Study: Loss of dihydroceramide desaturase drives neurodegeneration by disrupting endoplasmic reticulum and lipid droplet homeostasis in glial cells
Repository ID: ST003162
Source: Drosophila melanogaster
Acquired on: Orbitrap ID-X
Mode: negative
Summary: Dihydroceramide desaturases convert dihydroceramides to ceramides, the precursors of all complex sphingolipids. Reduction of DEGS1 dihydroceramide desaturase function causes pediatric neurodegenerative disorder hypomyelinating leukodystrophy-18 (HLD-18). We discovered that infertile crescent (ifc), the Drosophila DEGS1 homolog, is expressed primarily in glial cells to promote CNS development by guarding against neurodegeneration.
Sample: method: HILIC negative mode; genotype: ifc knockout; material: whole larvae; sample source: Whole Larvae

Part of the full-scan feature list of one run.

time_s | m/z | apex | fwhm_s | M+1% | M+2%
303 | 214.072 | 1.8e4 | 14 | - | -
303 | 133.041 | 1.5e4 | 39 | - | -
303 | 169.098 | 1.5e4 | 13 | - | -
303 | 361.140 | 1.8e5 | 6 | - | -
303 | 178.051 | 1.4e5 | 13 | - | -
303 | 383.123 | 1.1e5 | 10 | 24 | -
303 | 162.056 | 1.1e5 | 9 | 10 | -
303 | 91.030 | 6.9e4 | 6 | - | -
303 | 223.073 | 6.0e4 | 8 | 13 | -
303 | 92.025 | 4.0e4 | 12 | - | -
303 | 360.130 | 2.3e4 | 10 | - | -
303 | 157.052 | 2.2e4 | 16 | - | -
303 | 202.085 | 2.1e4 | 5 | - | -
303 | 544.230 | 1.2e4 | 10 | - | -
303 | 504.174 | 1.2e4 | 7 | - | -
303 | 160.040 | 1.2e4 | 8 | - | -
303 | 354.032 | 1.2e4 | 7 | - | -
304 | 120.054 | 5.4e4 | 8 | - | -
304 | 107.050 | 5.0e4 | 9 | - | -
304 | 136.077 | 2.7e4 | 10 | - | -
304 | 189.077 | 2.4e4 | 12 | - | -
304 | 229.083 | 1.3e4 | 4 | - | -
304 | 108.046 | 1.2e4 | 4 | - | -
304 | 83.025 | 7.4e4 | 23 | - | -
304 | 74.025 | 4.7e4 | 25 | - | -
304 | 144.057 | 1.4e4 | 32 | - | -
305 | 130.087 | 1.7e5 | 6 | - | -
305 | 164.043 | 6.7e4 | 9 | 10 | -
305 | 134.061 | 5.8e4 | 11 | - | -
305 | 183.074 | 2.1e4 | 7 | - | -
305 | 101.024 | 8.8e4 | 6 | - | -
305 | 173.488 | 4.5e4 | 8 | - | -
305 | 161.046 | 1.6e5 | 5 | - | -
305 | 181.064 | 1.0e5 | 9 | - | -
305 | 206.046 | 3.4e4 | 8 | - | -
305 | 523.250 | 3.2e4 | 5 | 21 | -
306 | 130.087 | 1.6e5 | 3 | - | -
306 | 522.248 | 9.3e4 | 8 | 25 | -
306 | 202.071 | 2.8e4 | 2 | - | -
306 | 362.145 | 1.3e5 | 9 | 15 | -
306 | 112.052 | 6.0e4 | 7 | - | -
306 | 103.040 | 3.7e4 | 12 | - | -
306 | 222.098 | 3.2e4 | 12 | - | -
306 | 157.052 | 1.7e4 | 2 | - | -
306 | 74.991 | 1.4e4 | 8 | - | -
307 | 180.072 | 1.6e5 | 5 | - | -
307 | 180.074 | 5.3e4 | 9 | - | -
307 | 161.046 | 1.7e5 | 7 | 7 | -
307 | 202.049 | 1.6e5 | 16 | - | -
307 | 146.082 | 1.1e5 | 8 | 8 | -
307 | 135.045 | 3.5e4 | 19 | - | -
307 | 187.109 | 3.4e4 | 8 | - | -
307 | 391.155 | 2.8e4 | 11 | 16 | -
307 | 346.055 | 2.1e4 | 5 | - | -
307 | 285.046 | 1.6e4 | 15 | - | -
307 | 241.012 | 1.3e4 | 10 | - | -
307 | 245.034 | 1.2e4 | 11 | - | -
307 | 172.958 | 1.2e4 | 12 | - | -
308 | 116.072 | 1.1e5 | 2 | - | -
308 | 99.020 | 7.1e4 | 10 | - | -
308 | 145.051 | 2.6e4 | 13 | - | -
308 | 91.022 | 1.1e5 | 9 | - | -
309 | 204.034 | 3.1e4 | 9 | - | -
309 | 88.004 | 1.7e4 | 52 | - | -
309 | 480.153 | 1.2e4 | 5 | 32 | -
310 | 91.030 | 6.5e4 | 3 | - | -
310 | 320.092 | 1.4e4 | 9 | - | -
310 | 96.970 | 1.4e4 | 26 | - | -
310 | 88.040 | 9.8e4 | 4 | - | -
310 | 83.025 | 5.7e4 | 3 | 7 | -
310 | 137.024 | 9.8e4 | 9 | 7 | -
310 | 119.025 | 4.1e4 | 16 | - | -
311 | 130.087 | 1.6e5 | 24 | - | -
311 | 114.936 | 2.6e4 | 5 | - | -
311 | 299.077 | 1.7e4 | 9 | - | -
311 | 132.067 | 1.2e4 | 11 | - | -
313 | 91.030 | 7.4e4 | 6 | - | -
313 | 371.136 | 6.4e4 | 9 | 11 | -
313 | 135.945 | 5.6e4 | 27 | - | -
313 | 302.136 | 2.4e4 | 9 | 14 | -
313 | 370.140 | 1.5e4 | 9 | - | -
313 | 363.022 | 1.4e4 | 9 | - | -
313 | 128.035 | 1.6e5 | 4 | - | -
313 | 99.020 | 6.5e4 | 8 | - | -
313 | 112.052 | 6.0e4 | 4 | - | -
313 | 113.036 | 2.8e4 | 23 | - | -
313 | 157.052 | 2.4e4 | 7 | - | -
313 | 217.119 | 2.3e4 | 8 | - | -
313 | 293.099 | 1.3e4 | 9 | - | -
314 | 91.022 | 1.2e5 | 10 | - | -
314 | 92.025 | 3.5e4 | 29 | - | -
314 | 350.048 | 1.0e5 | 7 | 12 | 7
314 | 352.064 | 3.9e4 | 27 | - | -
314 | 102.056 | 3.2e4 | 15 | - | -
314 | 163.061 | 1.7e4 | 13 | - | -
314 | 122.878 | 1.5e4 | 12 | - | -
315 | 130.041 | 2.2e4 | 5 | - | -
315 | 188.068 | 1.2e4 | 9 | - | -
315 | 141.021 | 5.1e4 | 5 | - | -
316 | 97.041 | 5.7e4 | 3 | - | -
316 | 90.010 | 4.3e4 | 13 | - | -
316 | 296.942 | 1.4e4 | 10 | - | -
317 | 166.054 | 6.9e4 | 32 | 6 | -
317 | 141.021 | 5.4e4 | 5 | - | -
317 | 95.980 | 3.3e4 | 5 | - | -
317 | 157.052 | 2.4e4 | 4 | - | -
317 | 159.031 | 2.1e4 | 9 | - | -
317 | 253.093 | 1.8e4 | 10 | - | -
317 | 119.035 | 2.9e4 | 12 | - | -
318 | 97.041 | 7.2e4 | 4 | - | -
318 | 91.030 | 6.1e4 | 2 | - | -
318 | 116.035 | 1.6e4 | 48 | - | -
319 | 369.121 | 8.2e4 | 6 | 12 | -
319 | 97.041 | 6.0e4 | 3 | - | -
319 | 121.041 | 2.7e4 | 3 | - | -
319 | 159.031 | 1.9e4 | 4 | - | -
319 | 397.116 | 1.9e4 | 5 | 18 | -
319 | 130.041 | 1.8e4 | 11 | - | -
320 | 131.035 | 1.1e5 | 3 | - | -
320 | 360.129 | 9.6e4 | 7 | - | -
320 | 149.045 | 3.3e4 | 3 | - | -
320 | 283.030 | 1.8e4 | 11 | - | -
321 | 91.030 | 6.8e4 | 3 | - | -
321 | 114.936 | 2.9e4 | 9 | - | -
321 | 368.124 | 1.4e4 | 5 | - | -
321 | 83.014 | 1.2e4 | 3 | - | -
321 | 147.030 | 5.6e4 | 12 | - | -
321 | 141.021 | 4.7e4 | 4 | - | -
321 | 74.025 | 3.0e4 | 3 | - | -
321 | 242.052 | 2.9e4 | 16 | - | -
321 | 79.957 | 1.4e4 | 2 | - | -
322 | 99.020 | 7.0e4 | 9 | - | -
322 | 361.133 | 1.6e4 | 7 | - | -
323 | 89.026 | 1.2e4 | 2 | - | -
323 | 366.108 | 1.4e5 | 12 | - | -
323 | 79.957 | 1.9e4 | 2 | - | -
323 | 546.174 | 1.4e4 | 5 | - | -
324 | 239.077 | 6.5e4 | 10 | 8 | -
324 | 309.109 | 5.5e4 | 9 | 18 | -
324 | 547.171 | 5.1e4 | 12 | 20 | -
324 | 304.071 | 4.7e4 | 8 | - | -
324 | 121.041 | 2.5e4 | 4 | - | -
324 | 215.033 | 1.8e5 | 11 | 5 | -
324 | 131.035 | 1.6e5 | 4 | - | -
324 | 125.011 | 5.4e4 | 6 | - | -
324 | 249.022 | 2.5e4 | 7 | - | -
324 | 175.025 | 1.8e4 | 11 | - | -
324 | 271.004 | 1.4e4 | 6 | - | -
325 | 125.007 | 1.8e4 | 9 | - | -
325 | 348.106 | 1.2e4 | 11 | - | -
325 | 116.072 | 7.7e4 | 8 | - | -
325 | 85.030 | 5.2e4 | 3 | - | -
325 | 79.957 | 2.0e4 | 2 | - | -
325 | 141.017 | 1.9e4 | 15 | - | -
326 | 87.009 | 1.1e5 | 6 | - | -
326 | 125.024 | 4.8e4 | 13 | 8 | -
326 | 149.045 | 3.7e4 | 8 | - | -
326 | 98.025 | 3.5e4 | 28 | - | -
326 | 90.010 | 3.3e4 | 2 | - | -
326 | 114.936 | 2.7e4 | 20 | - | -
326 | 83.014 | 2.1e4 | 5 | - | -
326 | 99.045 | 1.2e4 | 13 | - | -
326 | 217.030 | 5.1e4 | 12 | - | -
326 | 168.043 | 2.8e4 | 10 | - | -
327 | 91.030 | 5.3e4 | 3 | - | -
327 | 124.010 | 1.8e4 | 4 | - | -
327 | 145.051 | 9.0e4 | 6 | 6 | -
328 | 91.022 | 9.4e4 | 3 | - | -
328 | 85.030 | 4.8e4 | 6 | - | -
328 | 546.174 | 1.4e4 | 5 | - | -
328 | 126.003 | 7.9e4 | 3 | - | -
328 | 149.045 | 3.8e4 | 2 | - | -
328 | 103.040 | 3.6e4 | 2 | - | -
328 | 121.041 | 2.7e4 | 3 | - | -
328 | 87.045 | 1.3e4 | 13 | - | -
329 | 74.025 | 9.4e4 | 3 | - | -
329 | 125.900 | 1.7e4 | 35 | - | -
330 | 99.020 | 6.8e4 | 4 | - | -
330 | 103.040 | 3.4e4 | 2 | - | -
330 | 159.031 | 2.0e4 | 17 | - | -
330 | 87.009 | 8.8e4 | 3 | - | -
330 | 119.054 | 6.5e4 | 3 | - | -
330 | 112.052 | 6.2e4 | 6 | 6 | -
331 | 128.035 | 1.7e5 | 3 | - | -
331 | 91.030 | 6.1e4 | 3 | - | -
331 | 90.010 | 3.4e4 | 5 | - | -
331 | 471.072 | 3.0e4 | 6 | 16 | -
331 | 124.040 | 1.4e4 | 19 | - | -
331 | 145.051 | 8.0e4 | 6 | - | -
331 | 119.054 | 8.0e4 | 2 | 14 | -
331 | 207.051 | 7.6e4 | 9 | - | -
331 | 76.970 | 6.6e4 | 8 | - | -
331 | 149.045 | 4.6e4 | 3 | - | -
331 | 123.902 | 4.0e4 | 24 | - | -
331 | 240.052 | 3.7e4 | 9 | - | -
331 | 116.025 | 3.4e4 | 9 | - | -
331 | 121.041 | 2.8e4 | 4 | - | -
331 | 116.035 | 2.3e4 | 24 | - | -
331 | 217.035 | 2.2e4 | 9 | - | -
331 | 306.100 | 2.0e4 | 5 | - | -
331 | 546.174 | 1.1e4 | 4 | - | -
332 | 141.021 | 5.8e4 | 10 | - | -
332 | 471.071 | 3.6e4 | 6 | - | -
332 | 141.031 | 2.4e4 | 31 | - | -
332 | 307.115 | 1.9e4 | 6 | - | -
332 | 75.009 | 1.3e4 | 27 | - | -
332 | 173.093 | 1.3e4 | 9 | - | -
332 | 125.899 | 1.2e4 | 32 | - | -
333 | 74.025 | 1.8e5 | 7 | - | -
333 | 88.040 | 1.4e5 | 9 | - | -
333 | 76.970 | 7.5e4 | 5 | - | -
333 | 173.488 | 2.0e4 | 7 | - | -
333 | 120.055 | 1.3e4 | 8 | - | -
333 | 241.012 | 1.2e4 | 9 | - | -
333 | 90.010 | 3.7e4 | 2 | - | -
333 | 424.033 | 3.0e4 | 4 | - | -
333 | 694.122 | 2.9e4 | 3 | - | -
333 | 547.172 | 2.5e4 | 3 | - | -
333 | 233.022 | 1.7e4 | 7 | - | -
333 | 438.143 | 1.4e4 | 7 | 25 | -
333 | 249.055 | 1.3e5 | 9 | - | -
333 | 250.093 | 8.4e4 | 9 | 8 | -
333 | 112.052 | 6.4e4 | 7 | - | -
333 | 85.030 | 4.4e4 | 3 | - | -
333 | 160.062 | 3.3e4 | 9 | - | -
333 | 202.084 | 2.5e4 | 6 | - | -
333 | 201.125 | 1.5e4 | 8 | - | -
333 | 71.015 | 1.3e4 | 5 | - | -
334 | 91.022 | 1.2e5 | 5 | - | -
334 | 134.047 | 3.2e4 | 16 | - | -
335 | 149.045 | 4.4e4 | 4 | - | -
335 | 121.041 | 3.3e4 | 6 | - | -
335 | 110.940 | 2.6e4 | 58 | - | -
335 | 96.970 | 1.2e4 | 2 | - | -
335 | 693.122 | 1.3e5 | 6 | 23 | 7
335 | 85.030 | 4.4e4 | 2 | - | -
335 | 145.051 | 3.5e4 | 1 | - | -
336 | 693.120 | 1.5e5 | 6 | 21 | 6
336 | 130.087 | 1.3e5 | 4 | - | -
336 | 347.052 | 8.5e4 | 8 | - | -
336 | 597.158 | 2.7e4 | 5 | - | -
336 | 284.268 | 1.8e4 | 16 | - | -
336 | 368.037 | 1.4e4 | 10 | - | -
336 | 222.062 | 5.6e4 | 13 | 10 | -
336 | 90.010 | 4.0e4 | 8 | - | -
336 | 424.033 | 3.6e4 | 5 | - | -
336 | 116.025 | 3.4e4 | 48 | - | -
336 | 171.078 | 2.2e4 | 9 | - | -
336 | 341.108 | 2.0e4 | 10 | - | -
336 | 130.041 | 1.9e4 | 6 | - | -
337 | 91.022 | 1.2e5 | 4 | - | -
337 | 96.970 | 1.5e4 | 2 | - | -
337 | 96.960 | 1.4e4 | 13 | - | -
337 | 95.980 | 4.0e4 | 21 | - | -
337 | 96.977 | 2.9e4 | 10 | - | -
338 | 135.045 | 3.3e4 | 38 | - | -
338 | 688.174 | 2.4e4 | 6 | 33 | -
338 | 178.051 | 1.3e5 | 36 | - | -
338 | 527.125 | 5.7e4 | 10 | 23 | -
338 | 286.105 | 3.7e4 | 12 | - | -
338 | 157.052 | 2.4e4 | 24 | - | -
338 | 162.049 | 2.1e4 | 25 | - | -
338 | 597.158 | 1.8e4 | 2 | - | -
338 | 534.107 | 1.5e4 | 10 | - | -
339 | 123.020 | 1.5e4 | 25 | - | -
339 | 715.102 | 1.2e4 | 8 | - | -
339 | 180.060 | 7.0e4 | 14 | 18 | -
339 | 141.021 | 4.8e4 | 10 | - | -
339 | 173.489 | 2.4e4 | 6 | - | -
339 | 547.171 | 2.3e4 | 6 | - | -
339 | 82.030 | 2.1e4 | 19 | - | -
339 | 144.067 | 1.4e4 | 9 | - | -
339 | 346.074 | 1.2e4 | 10 | - | -
339 | 188.056 | 1.4e5 | 7 | - | -
339 | 130.087 | 1.1e5 | 20 | - | -
339 | 124.007 | 1.1e5 | 2 | - | -
339 | 91.030 | 6.1e4 | 2 | - | -
339 | 149.045 | 4.5e4 | 4 | - | -
339 | 359.119 | 4.2e4 | 9 | - | -
339 | 309.109 | 2.4e4 | 7 | - | -
339 | 142.041 | 1.2e4 | 16 | - | -
340 | 87.009 | 9.7e4 | 8 | - | -
340 | 113.036 | 2.9e4 | 32 | - | -
340 | 346.070 | 1.9e4 | 10 | - | -
340 | 257.078 | 1.7e4 | 7 | - | -
340 | 131.046 | 1.2e4 | 2 | - | -
340 | 171.006 | 1.3e4 | 7 | - | -
341 | 88.041 | 1.0e5 | 2 | - | -
341 | 125.024 | 5.1e4 | 7 | - | -
341 | 95.014 | 4.1e4 | 21 | - | -
341 | 149.045 | 3.6e4 | 2 | - | -
341 | 99.009 | 2.9e4 | 2 | - | -
341 | 90.028 | 2.5e4 | 7 | - | -
341 | 293.099 | 8.3e4 | 8 | 10 | -
341 | 107.035 | 1.8e4 | 6 | - | -
341 | 130.041 | 1.4e4 | 21 | - | -
341 | 153.017 | 1.3e4 | 7 | - | -
342 | 119.035 | 1.7e5 | 24 | - | -
342 | 91.022 | 9.3e4 | 2 | - | -
342 | 124.007 | 8.7e4 | 2 | - | -
342 | 95.980 | 3.1e4 | 35 | - | -
342 | 115.040 | 1.3e4 | 13 | - | -
342 | 131.035 | 1.9e5 | 23 | 5 | -
342 | 85.030 | 5.3e4 | 9 | - | -
342 | 203.067 | 2.2e4 | 8 | - | -
343 | 87.009 | 1.2e5 | 3 | - | -
343 | 315.081 | 1.7e4 | 2 | - | -
343 | 488.164 | 1.7e4 | 5 | 15 | -
343 | 112.052 | 4.7e4 | 3 | 7 | -
344 | 97.030 | 1.4e4 | 12 | - | -
344 | 88.041 | 7.9e4 | 3 | - | -
344 | 76.970 | 6.0e4 | 5 | - | -
344 | 125.024 | 5.7e4 | 4 | 8 | -
345 | 118.051 | 1.1e5 | 4 | - | -
345 | 114.028 | 3.0e4 | 5 | 12 | -
345 | 131.046 | 3.0e4 | 6 | - | -
345 | 83.014 | 2.5e4 | 8 | - | -
345 | 119.035 | 9.5e4 | 5 | 5 | -
346 | 99.009 | 9.8e4 | 4 | - | -
346 | 87.009 | 9.8e4 | 5 | - | -
346 | 152.534 | 7.6e4 | 2 | 21 | -
346 | 168.028 | 4.9e4 | 13 | - | -
346 | 613.159 | 1.4e4 | 3 | - | -
346 | 653.141 | 1.4e4 | 5 | - | -
346 | 112.052 | 4.6e4 | 4 | - | -
346 | 85.030 | 4.0e4 | 4 | - | -
346 | 97.041 | 4.0e4 | 2 | - | -
347 | 187.025 | 1.4e4 | 10 | - | -
347 | 306.066 | 1.6e4 | 3 | - | -
348 | 231.062 | 1.4e4 | 8 | - | -
349 | 315.081 | 4.6e4 | 10 | 21 | -
349 | 141.021 | 3.8e4 | 2 | - | -
349 | 653.142 | 1.6e4 | 5 | - | -
349 | 613.162 | 6.1e4 | 4 | 25 | -
349 | 147.043 | 4.7e4 | 9 | - | -
349 | 189.088 | 3.4e4 | 8 | - | -
349 | 328.058 | 2.7e4 | 7 | - | -
349 | 307.074 | 1.9e4 | 5 | - | -
349 | 129.019 | 1.3e4 | 11 | - | -
349 | 288.066 | 1.3e4 | 7 | - | -
350 | 99.009 | 1.1e5 | 6 | 7 | -
350 | 110.072 | 2.7e4 | 2 | - | -
350 | 153.532 | 1.2e4 | 7 | - | -
350 | 93.046 | 5.2e4 | 2 | - | -
350 | 97.041 | 4.6e4 | 7 | - | -
350 | 272.089 | 3.3e4 | 7 | - | -
351 | 91.030 | 5.0e4 | 4 | - | -
351 | 173.488 | 2.5e4 | 6 | - | -
351 | 664.120 | 3.4e4 | 9 | - | -
351 | 306.088 | 1.9e4 | 7 | - | -
352 | 112.052 | 4.7e4 | 8 | - | -
352 | 153.036 | 2.0e4 | 3 | - | -
352 | 89.024 | 1.8e5 | 3 | - | -
352 | 83.025 | 3.8e4 | 7 | - | -
352 | 117.017 | 3.4e4 | 3 | - | -
352 | 179.056 | 3.1e4 | 3 | - | -
352 | 283.104 | 2.8e4 | 10 | 22 | -
352 | 323.097 | 1.5e4 | 2 | - | -
352 | 614.166 | 1.5e4 | 3 | - | -
352 | 328.059 | 2.0e4 | 6 | - | -
352 | 112.986 | 1.9e4 | 30 | - | -
353 | 91.030 | 4.6e4 | 3 | - | -
353 | 117.023 | 1.4e4 | 12 | - | -
353 | 518.066 | 1.2e4 | 5 | - | -
353 | 315.081 | 2.4e4 | 3 | - | -
354 | 118.023 | 1.8e5 | 6 | - | -
354 | 110.072 | 1.6e5 | 3 | - | -
354 | 89.044 | 1.2e5 | 4 | 14 | -
354 | 362.994 | 1.3e4 | 6 | - | -
354 | 358.032 | 8.6e4 | 5 | - | -
354 | 89.037 | 1.6e4 | 10 | - | -
355 | 73.030 | 1.6e5 | 4 | - | -
355 | 358.033 | 5.4e4 | 6 | - | -
355 | 146.050 | 4.0e4 | 6 | - | -
355 | 141.021 | 3.9e4 | 7 | - | -
355 | 117.022 | 2.8e4 | 8 | - | -
355 | 136.052 | 5.6e4 | 5 | - | -
355 | 156.069 | 1.3e4 | 11 | - | -
355 | 362.995 | 1.2e4 | 2 | - | -
356 | 366.049 | 1.5e5 | 8 | - | -
356 | 155.059 | 7.6e4 | 5 | - | -
356 | 130.051 | 4.5e4 | 15 | - | -
356 | 323.097 | 2.4e4 | 8 | - | -
356 | 89.024 | 1.0e5 | 4 | - | -
356 | 112.040 | 4.2e4 | 12 | - | -
356 | 81.046 | 1.2e4 | 11 | - | -
357 | 521.121 | 4.3e4 | 7 | 17 | -
357 | 118.041 | 4.7e4 | 11 | - | -
357 | 91.030 | 4.5e4 | 2 | - | -
357 | 108.057 | 2.4e4 | 9 | - | -
357 | 146.042 | 1.3e4 | 3 | - | -
358 | 137.036 | 9.2e4 | 11 | - | -
358 | 155.059 | 8.7e4 | 6 | 9 | -
358 | 136.052 | 6.0e4 | 6 | - | -
358 | 367.053 | 1.7e4 | 6 | - | -
358 | 402.005 | 1.6e4 | 7 | 15 | -
358 | 309.132 | 1.4e4 | 8 | - | -
358 | 243.099 | 1.3e4 | 5 | - | -
358 | 112.052 | 4.8e4 | 4 | - | -
358 | 365.051 | 1.2e4 | 7 | - | -
